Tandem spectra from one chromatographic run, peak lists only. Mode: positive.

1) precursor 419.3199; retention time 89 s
318.1821;1000, 419.3163;575, 318.1996;230, 149.0198;172, 217.0098;138,
317.1914;125, 317.1727;83

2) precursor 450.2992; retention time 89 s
450.2979;1000, 349.1666;296, 409.1801;200, 116.9674;107, 303.2517;35

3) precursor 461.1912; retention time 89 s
461.1933;1000, 232.9830;465, 359.0838;197, 146.8748;63, 148.8887;42,
195.0336;24

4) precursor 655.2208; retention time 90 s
427.0112;1000, 655.2204;935, 324.9053;152, 445.0231;135, 232.9836;124,
543.1874;31, 461.1897;29

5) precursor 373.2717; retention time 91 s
373.2696;1000, 320.3025;226, 332.1548;214, 338.3136;155, 355.3365;106,
337.3333;77, 313.1819;74, 124.1181;47, 217.0155;41, 356.3203;40,
355.2607;26, 179.0821;19

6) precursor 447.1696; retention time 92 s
447.1692;1000, 195.0382;180, 223.0486;107, 365.1973;84, 327.1810;80,
116.9679;71, 391.1064;65, 335.0495;60, 267.1572;54, 147.0229;40,
147.1153;40, 147.1264;27, 259.0162;27

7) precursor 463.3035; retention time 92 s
463.3006;1000, 195.0351;121, 456.3339;84, 412.2764;48, 343.1892;29,
337.1585;29, 116.9745;25

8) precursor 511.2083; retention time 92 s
511.2073;1000, 317.1801;295, 232.9807;279, 250.9956;154, 390.9787;61,
148.8885;37, 470.1675;22, 451.1222;22, 451.1401;22, 195.0357;14

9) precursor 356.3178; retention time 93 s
339.3007;1000, 356.3130;676, 356.3223;542, 72.0838;490, 118.0873;434,
321.2416;172, 320.2008;171, 293.2132;164, 249.1931;151, 315.1611;113,
118.1078;35

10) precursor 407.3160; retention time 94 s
407.3192;1000, 268.1514;232, 389.3130;150, 195.0381;127, 371.3003;117,
263.1754;103, 133.0873;87, 353.2831;71, 151.0710;62, 389.2576;60,
389.3495;60, 149.0210;49, 179.0794;41, 179.1039;41, 318.1840;41,
317.1783;41, 169.1483;39, 231.1414;38, 277.1753;38, 264.1294;37,
57.0777;34, 213.1564;33, 315.2312;27, 69.0709;25, 119.0817;25,
241.0998;24, 240.0977;23, 155.0111;19

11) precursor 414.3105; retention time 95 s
414.3067;1000, 150.0585;508, 271.1548;373, 397.2920;328, 366.3031;318,
104.0537;191, 133.0324;158, 165.0913;123, 121.0658;92, 294.1834;85,
397.3225;78, 133.0881;74, 294.0136;48, 396.0435;47, 227.1200;42,
209.1144;40, 294.1973;34, 56.0567;31, 317.2995;28, 291.2307;27,
396.2948;24, 396.3129;24, 219.0175;23, 354.1953;22, 102.0566;20,
85.0325;18, 121.1014;17, 89.0621;15

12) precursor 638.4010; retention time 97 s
638.4011;1000, 184.0735;256, 518.3186;61, 534.2789;32, 578.3939;10,
522.3474;6, 511.2425;6, 125.0001;6

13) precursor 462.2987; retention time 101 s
462.2980;1000, 290.2845;123, 444.2850;120, 308.2958;113, 445.1918;30,
388.2607;25, 445.1150;22, 444.3250;17, 427.3000;14, 434.1513;12,
247.2398;12, 406.1319;10, 155.0108;8, 224.0551;8, 121.1011;8,
195.0348;8, 161.1346;6, 308.3280;6, 444.1403;6, 429.1024;6,
378.0904;5

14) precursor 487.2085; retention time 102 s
487.2092;1000, 427.0106;566, 232.9827;395, 324.9086;144, 293.1758;102,
445.0250;92, 146.8748;79, 148.8910;59, 250.9964;55, 427.1396;30,
217.0225;17, 367.1936;17, 195.0435;12

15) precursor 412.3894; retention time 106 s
217.0173;1000, 218.0219;882, 59.0646;462, 412.3839;355, 395.3132;80,
218.0420;71, 279.1847;67, 299.1599;52, 150.0288;37, 394.2740;36,
152.0711;30, 394.3174;24, 371.1716;23, 356.2577;23, 354.2610;23,
149.0258;22, 293.1783;21

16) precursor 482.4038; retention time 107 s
482.4046;1000, 465.3777;959, 341.2955;448, 341.2698;177, 464.3036;175,
283.1747;151, 340.2946;148, 133.0853;130, 339.2884;118, 429.3338;75,
177.1095;72, 89.0610;64, 195.0421;54, 184.0726;44, 447.3452;39,
441.1508;33, 104.1088;32, 411.3187;32, 381.2372;26, 271.2622;22,
344.2018;20, 343.1916;20

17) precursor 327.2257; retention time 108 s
327.2225;1000, 155.0840;26, 251.0021;22, 121.0902;20, 215.0283;20,
107.0869;19, 175.1510;18, 171.1012;18, 135.0979;16, 109.1061;14,
59.0637;14, 219.1612;14

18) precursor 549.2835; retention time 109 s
355.2798;1000, 549.2791;475, 59.0652;340, 490.2485;137, 184.0730;113,
531.3159;104, 162.9585;72, 196.0392;39

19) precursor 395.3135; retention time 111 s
378.3289;1000, 395.3178;463, 201.0454;331, 196.1255;130, 195.1229;107,
177.1155;84, 319.1994;74, 71.0894;73, 331.3049;67, 335.2936;66,
57.0731;64, 320.1972;62, 359.2980;58, 89.0617;57, 335.1506;56,
85.1032;54, 297.2032;46, 377.3032;41, 163.0759;39, 219.0621;37,
255.1627;35, 191.1045;34, 377.3370;33, 335.1666;31, 223.1298;31,
269.1709;31, 251.1688;30, 72.0912;29

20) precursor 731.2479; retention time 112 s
731.2554;1000, 427.0126;743, 485.2647;583, 537.2279;307, 590.8264;201,
679.4167;116, 339.2939;94, 343.1886;83, 343.2065;80, 319.1886;80,
232.9841;68, 445.0304;67, 537.2510;57, 324.8975;52, 450.9850;41,
445.0166;40, 146.9810;39, 109.1033;20, 700.4114;17

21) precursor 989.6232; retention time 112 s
989.6258;1000, 510.3560;37, 929.6495;28, 971.6533;18, 929.4777;17,
849.4496;16, 959.5771;15, 900.5488;15, 709.2184;13, 953.5803;13,
708.2471;9, 886.4320;8, 709.2702;7, 685.3494;7, 480.3516;7,
480.3340;6, 849.3057;6, 757.4361;6, 686.3607;6

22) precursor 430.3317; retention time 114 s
430.3271;1000, 120.0828;668, 166.0874;625, 372.0562;164, 358.2119;146,
147.0513;52, 236.0680;39, 233.1151;39, 116.9700;28, 93.0740;25,
103.0551;17

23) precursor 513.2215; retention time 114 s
513.2230;1000, 232.9835;196, 457.1513;183, 319.1947;164, 148.8887;33,
250.9936;22, 393.1068;16, 146.8767;16, 337.2113;10, 232.2500;8,
495.3491;7, 453.1309;7, 317.1729;6

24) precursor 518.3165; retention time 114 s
518.3118;1000, 459.2486;302, 457.2067;235, 459.2949;126, 477.1844;120,
104.1083;82, 313.2732;38, 313.2999;28, 146.9805;27, 504.3254;24,
475.2393;23, 192.9625;22, 136.9311;20, 232.9893;18, 475.1915;17,
195.0372;17, 415.2274;16, 455.7531;11, 401.1675;11, 324.1979;10

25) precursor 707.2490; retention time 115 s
707.2504;1000, 427.0118;800, 513.2228;108, 324.9082;89, 445.0206;55,
232.9812;46, 457.1517;46, 455.7260;34, 566.7859;24, 497.2599;24

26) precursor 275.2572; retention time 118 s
275.2600;1000, 107.0728;468, 57.0764;380, 71.0908;357, 89.0635;263,
256.9670;192, 201.1589;132, 162.9464;119, 89.0781;117, 85.1035;86,
234.1174;47, 177.0909;41, 85.1138;29

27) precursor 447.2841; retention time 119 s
447.2872;1000, 403.2939;272, 195.0356;181, 266.2881;99, 253.0897;83,
357.2923;74, 357.2747;49, 73.0536;7

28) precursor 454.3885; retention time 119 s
454.3903;1000, 409.3277;563, 149.0203;72, 265.1803;72, 452.8733;63,
282.2753;50, 279.1980;49, 260.0797;48, 321.2448;26, 151.0771;18,
141.0909;18

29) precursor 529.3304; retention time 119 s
529.3293;1000, 492.3414;175, 104.1089;114, 499.7929;83, 492.2800;79,
327.2881;72, 492.3628;53, 445.2225;48, 447.2921;42, 316.9556;40,
162.9446;38, 489.2272;38, 240.1003;33, 163.0166;29, 469.2633;28,
485.0045;22, 527.6823;20, 445.2057;18, 184.0743;17, 433.2011;12,
86.0986;8, 192.9623;8, 527.6647;7, 336.6558;5

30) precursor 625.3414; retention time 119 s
431.3147;1000, 625.3436;624, 217.0184;355, 607.3409;25, 565.2786;24

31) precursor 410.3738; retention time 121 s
369.2100;1000, 410.3718;477, 59.0642;365, 149.0236;264, 151.0759;254,
165.0905;249, 392.3249;188, 177.0908;187, 166.0954;180, 71.0876;162,
178.0940;147, 57.0738;140, 192.1098;129, 280.1981;118, 374.3118;116,
322.2474;115, 308.2328;109, 152.0788;109, 179.1069;98, 163.0754;98,
252.1687;96, 336.2629;95, 294.2140;94, 266.1830;92, 191.1081;91,
220.1427;88, 85.1027;78, 180.1095;75

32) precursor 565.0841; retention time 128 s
371.0552;1000, 195.0363;267, 329.0076;153, 565.0867;70, 310.9978;49,
116.9692;40, 268.9520;39

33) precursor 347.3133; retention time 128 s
347.3132;1000, 151.0978;252

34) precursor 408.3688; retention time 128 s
391.3389;1000, 307.1918;572, 373.2971;414, 195.1231;280, 195.0340;240,
177.1110;169, 325.1982;116, 85.1015;79, 133.0901;74, 214.2505;63,
127.0912;48, 116.9678;46, 89.0591;30, 149.0397;26

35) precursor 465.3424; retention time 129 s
293.3034;1000, 311.3161;725, 447.3048;549, 345.2102;231, 292.3001;229,
391.2809;145, 155.0116;106, 447.3447;90, 310.3253;79, 310.3062;77,
311.3371;52, 422.2708;51, 390.2694;45, 195.0360;42, 293.3427;34,
173.0194;33

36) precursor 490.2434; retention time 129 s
378.0953;1000, 377.0929;535, 434.1578;487, 321.0305;372, 322.0332;357,
147.0212;204, 433.1598;106, 148.0248;54, 175.0144;52, 242.0628;34,
241.0638;29, 376.9210;22, 254.9764;22, 165.0324;20

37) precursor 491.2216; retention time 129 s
491.2226;1000, 379.0996;842, 378.0967;417, 322.0381;342, 435.1574;291,
321.0322;253, 323.0336;178, 430.9995;151, 147.0193;127, 434.1558;118,
175.0161;75, 377.9091;73, 148.0261;66, 433.1653;39, 378.1180;37,
381.0458;18

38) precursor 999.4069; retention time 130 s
999.4093;1000, 511.1976;748, 455.1369;140, 943.3427;22

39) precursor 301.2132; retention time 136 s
301.2124;1000, 284.2671;183, 62.0671;62, 171.0975;39, 283.2758;33,
283.2900;33, 59.0661;23, 180.9767;13, 63.0692;8

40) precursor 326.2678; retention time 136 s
285.2333;1000, 264.2651;795, 308.2695;772, 308.2565;717, 267.1734;308,
135.1189;292, 126.0570;212, 68.0522;207, 241.1633;195, 79.0579;167,
146.8732;152, 115.0894;135, 100.0392;63, 67.0592;51, 59.0520;48

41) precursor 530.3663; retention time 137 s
489.2259;1000, 232.9838;255, 471.3043;223, 507.2424;58, 104.1092;33,
148.8869;26, 250.9930;26, 387.1178;25, 347.3163;21

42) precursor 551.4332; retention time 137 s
295.1956;1000, 551.4313;467, 491.2306;207, 184.0727;163, 487.2865;98,
491.2037;84, 313.2039;67, 341.3025;57, 133.9824;44, 490.2255;42,
341.3171;35, 510.1966;29, 117.0788;27, 491.2635;21

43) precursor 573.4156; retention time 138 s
573.4182;1000, 453.1864;332, 195.0373;165, 513.2248;94, 513.1177;56,
555.3358;39, 532.1776;38, 487.3127;27, 471.1873;27, 314.9796;22,
104.1082;19, 487.2737;18, 116.9697;13, 217.0182;9

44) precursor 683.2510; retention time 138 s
427.0124;1000, 683.2537;731, 324.9053;110, 445.0236;99, 554.8361;39,
232.9836;38, 647.2786;34

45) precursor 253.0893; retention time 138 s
195.0357;1000, 116.9690;689, 59.0640;387, 253.0903;86, 134.9778;50,
152.9879;31, 88.9388;29, 114.9543;28

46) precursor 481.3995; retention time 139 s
481.3980;1000, 463.3930;437, 428.3559;138, 140.0692;118, 451.3041;71,
195.0357;70, 420.7690;68, 421.0845;68, 139.0571;59, 446.3627;35,
69.0695;28

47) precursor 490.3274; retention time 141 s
490.3304;1000, 318.3177;241, 336.3259;181, 472.3248;158, 416.2912;93,
429.2036;50, 341.3090;24, 173.0217;17, 232.9925;13, 89.0597;12,
155.0072;11, 378.1020;8, 336.3651;8, 81.0729;8, 137.1308;5

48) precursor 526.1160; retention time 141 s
184.0729;1000, 507.3652;486, 185.0771;342, 508.3649;244, 104.1079;167,
125.0011;72, 506.3681;53, 341.3079;50, 186.0763;48, 342.3091;47,
523.7206;46, 86.1002;46, 166.0596;34, 105.1125;33, 448.2834;28

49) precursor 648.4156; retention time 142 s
648.4254;1000, 184.0717;237, 507.3755;188, 546.3402;86, 454.3896;40,
532.2750;35, 646.2845;29, 619.1561;28, 86.1001;28, 203.0081;22,
104.1049;12, 551.3264;9, 184.0954;9

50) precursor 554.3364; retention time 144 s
554.3360;1000, 104.1078;199, 494.1729;122, 371.1063;102, 355.0710;84,
203.0025;45, 536.3596;44, 502.7794;43, 402.0370;38, 184.0734;37,
412.1964;26, 384.1845;25, 413.3269;13, 360.2212;12, 323.2247;11

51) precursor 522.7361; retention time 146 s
459.2195;1000, 500.7992;416, 184.0737;375, 491.7993;319, 506.3617;282,
460.2240;253, 477.2285;252, 492.2965;240, 501.2996;227, 104.1078;151,
136.9313;146, 192.9566;88, 520.2709;84, 507.3674;65, 118.9211;63,
358.6645;62, 341.3068;57, 125.0036;48, 478.2350;46, 323.2257;37,
258.1129;32, 176.9607;32, 403.1955;28, 210.9659;25, 522.7372;24,
521.1838;24, 504.3539;24, 499.2317;24

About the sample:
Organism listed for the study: Homo sapiens/Rattus norvegicus
Sample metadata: method: QTOF positive mode
Project: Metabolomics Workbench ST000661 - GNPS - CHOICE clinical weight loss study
